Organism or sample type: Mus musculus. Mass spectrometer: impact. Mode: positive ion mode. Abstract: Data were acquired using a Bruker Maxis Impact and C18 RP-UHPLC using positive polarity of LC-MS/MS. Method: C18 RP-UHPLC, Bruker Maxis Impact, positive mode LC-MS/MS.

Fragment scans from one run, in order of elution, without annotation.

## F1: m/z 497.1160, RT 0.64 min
W [≤ 10 %]: [130.047 137.064 142.085 159.055 184.093 231.042 261.127 293.096 306.077 428.037 438.161]
M [10–30 %]: [177.032 348.072 437.152]
Vs [> 70 %]: [136.060]

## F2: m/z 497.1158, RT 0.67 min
W [≤ 10 %]: [130.049 137.061 142.084 261.127 293.097 335.084 428.037]
M [10–30 %]: [177.032 348.070 437.150]
Vs [> 70 %]: [136.060]

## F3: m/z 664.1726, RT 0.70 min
W [≤ 10 %]: [184.096 231.042 254.063 259.111 261.125 335.084 439.150 491.160 503.162 548.185 589.140]
M [10–30 %]: [177.032 293.098 438.155 535.129 567.197 568.193 664.172]
Vs [> 70 %]: [437.152 566.195]

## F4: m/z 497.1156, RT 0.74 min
W [≤ 10 %]: [130.049 137.063 142.084 159.058 184.096 231.041 261.126 293.098 335.083 428.035]
M [10–30 %]: [177.031 348.069 437.152]
Vs [> 70 %]: [136.060]

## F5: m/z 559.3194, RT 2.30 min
W [≤ 10 %]: [86.095 113.069 115.086 136.058 185.091 186.121 212.123 219.134 225.166 313.195 324.167 342.198 358.209 359.204 426.279 437.254 454.279 472.289 541.312]
M [10–30 %]: [211.118 341.193]
Vs [> 70 %]: [559.319]

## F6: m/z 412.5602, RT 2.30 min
W [≤ 10 %]: [120.065 137.061 154.940 335.064 359.064 379.013]
M [10–30 %]: [162.040 281.098 397.022]
Vs [> 70 %]: [136.060]

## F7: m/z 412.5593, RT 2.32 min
W [≤ 10 %]: [119.033 136.928 137.063 154.938 172.951 317.055 335.069 336.070 359.064 379.010]
M [10–30 %]: [162.041 397.024]
Vs [> 70 %]: [136.061]

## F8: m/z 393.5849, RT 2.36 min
W [≤ 10 %]: [137.062 172.085 178.070 216.075 232.082 244.090 359.136]
M [10–30 %]: [243.086 341.123]
Vs [> 70 %]: [136.060]

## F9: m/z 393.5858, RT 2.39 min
W [≤ 10 %]: [137.062 172.086 178.072 216.076 232.082 359.136]
M [10–30 %]: [243.086 341.124]
Vs [> 70 %]: [136.060]

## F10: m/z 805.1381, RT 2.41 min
W [≤ 10 %]: [137.063 200.932 349.076 359.136 381.115 440.104 513.065]
M [10–30 %]: [136.060 250.091 348.067 439.102 462.085 479.093 559.062]
Vs [> 70 %]: [461.083]

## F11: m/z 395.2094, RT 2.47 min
W [≤ 10 %]: [129.099 137.063 172.086 214.072 229.085 232.080]
M [10–30 %]: [243.086 341.125 359.137]
Vs [> 70 %]: [136.061]

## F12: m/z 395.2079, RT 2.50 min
W [≤ 10 %]: [137.064 172.085 216.076 229.085 232.082 323.115 359.136]
M [10–30 %]: [243.087 341.123]
Vs [> 70 %]: [136.060]

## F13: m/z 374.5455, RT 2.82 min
W [≤ 10 %]: [130.065 198.067 200.079 244.092 359.136]
M [10–30 %]: [172.086 216.076]
Vs [> 70 %]: [243.086]

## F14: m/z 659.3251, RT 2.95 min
W [≤ 10 %]: [129.100 133.058 136.075 199.070 256.092 259.103 274.103 388.145 398.201 459.181]
M [10–30 %]: [213.086 231.117]
Vs [> 70 %]: [230.113]

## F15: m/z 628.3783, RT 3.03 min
W [≤ 10 %]: [158.092 171.075 185.164 213.159 214.118 243.117 257.160 258.163 274.186 355.197 356.201 370.246 586.355]
M [10–30 %]: [175.117 242.113]
Vs [> 70 %]: [628.378]

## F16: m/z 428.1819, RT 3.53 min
W [≤ 10 %]: [110.070 129.099 136.058 165.097 228.191 245.071 261.040 282.192 371.202]
M [10–30 %]: [120.079 410.174]
Vs [> 70 %]: [428.183]

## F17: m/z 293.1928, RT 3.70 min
W [≤ 10 %]: [157.059 171.069 193.076 193.124 202.128 211.128 239.107 249.119]
M [10–30 %]: [72.080 175.064 189.079 194.085 207.090 231.106 257.116]
S [30–70 %]: [212.094]
Vs [> 70 %]: [230.105 248.115]

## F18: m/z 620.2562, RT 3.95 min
W [≤ 10 %]: [289.942 329.955 351.958 353.954 395.967 457.983 478.979 559.017]
M [10–30 %]: [331.952 393.969 413.976 415.974 455.987 475.994 541.010]
S [30–70 %]: [477.989 558.017]
Vs [> 70 %]: [540.006]

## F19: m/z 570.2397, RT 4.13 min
W [≤ 10 %]: [120.076 148.002 184.073 500.242 501.246 518.254 524.236 534.210 535.224 536.271 537.257 542.242 552.231 553.227 554.242 554.280]
Vs [> 70 %]: [570.240]

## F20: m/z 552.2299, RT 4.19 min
W [≤ 10 %]: [86.097 506.229 524.234 534.221 535.220 536.228 543.221]
Vs [> 70 %]: [552.230]

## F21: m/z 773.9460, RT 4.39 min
W [≤ 10 %]: [319.241 338.255 464.269 481.280 516.298]
M [10–30 %]: [337.252 480.277 498.288]
S [30–70 %]: [463.270]
Vs [> 70 %]: [462.267]

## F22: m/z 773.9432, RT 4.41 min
W [≤ 10 %]: [319.241 338.253 464.269 481.281]
M [10–30 %]: [337.252 480.278 498.288]
S [30–70 %]: [463.270]
Vs [> 70 %]: [462.267]

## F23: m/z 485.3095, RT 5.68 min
W [≤ 10 %]: [482.283]
M [10–30 %]: [483.288]
Vs [> 70 %]: [485.309]

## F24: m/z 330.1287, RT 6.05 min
W [≤ 10 %]: [119.085 150.060 190.963 210.970 228.976 237.029 246.991]
M [10–30 %]: [136.931 154.940]
S [30–70 %]: [105.032]
Vs [> 70 %]: [149.057]

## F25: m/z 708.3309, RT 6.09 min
W [≤ 10 %]: [122.058 168.064 197.062 215.072 250.096 588.274 648.948 649.302 654.293]
M [10–30 %]: [196.059 232.080 362.276 624.293 648.298]
S [30–70 %]: [214.071 361.274 708.323]
Vs [> 70 %]: [166.049]

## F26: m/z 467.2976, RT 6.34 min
W [≤ 10 %]: [465.191]
S [30–70 %]: [465.282]
Vs [> 70 %]: [467.297]

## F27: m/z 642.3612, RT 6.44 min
W [≤ 10 %]: [122.058 140.069 170.080 189.095 220.034 294.071 541.313 588.328 606.338]
M [10–30 %]: [152.069 206.101 340.293 540.309 559.323]
S [30–70 %]: [188.092 558.318]
Vs [> 70 %]: [339.289]

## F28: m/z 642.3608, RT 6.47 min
W [≤ 10 %]: [122.059 140.071 152.068 206.102 220.037 294.072 540.308]
M [10–30 %]: [340.293 559.317]
S [30–70 %]: [188.090 558.320]
Vs [> 70 %]: [339.289]

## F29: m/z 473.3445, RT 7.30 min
W [≤ 10 %]: [339.223 355.214 357.226]
M [10–30 %]: [373.223]
Vs [> 70 %]: [473.347]

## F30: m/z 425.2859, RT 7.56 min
W [≤ 10 %]: [281.137 355.214 357.231]
M [10–30 %]: [365.195]
Vs [> 70 %]: [425.287]
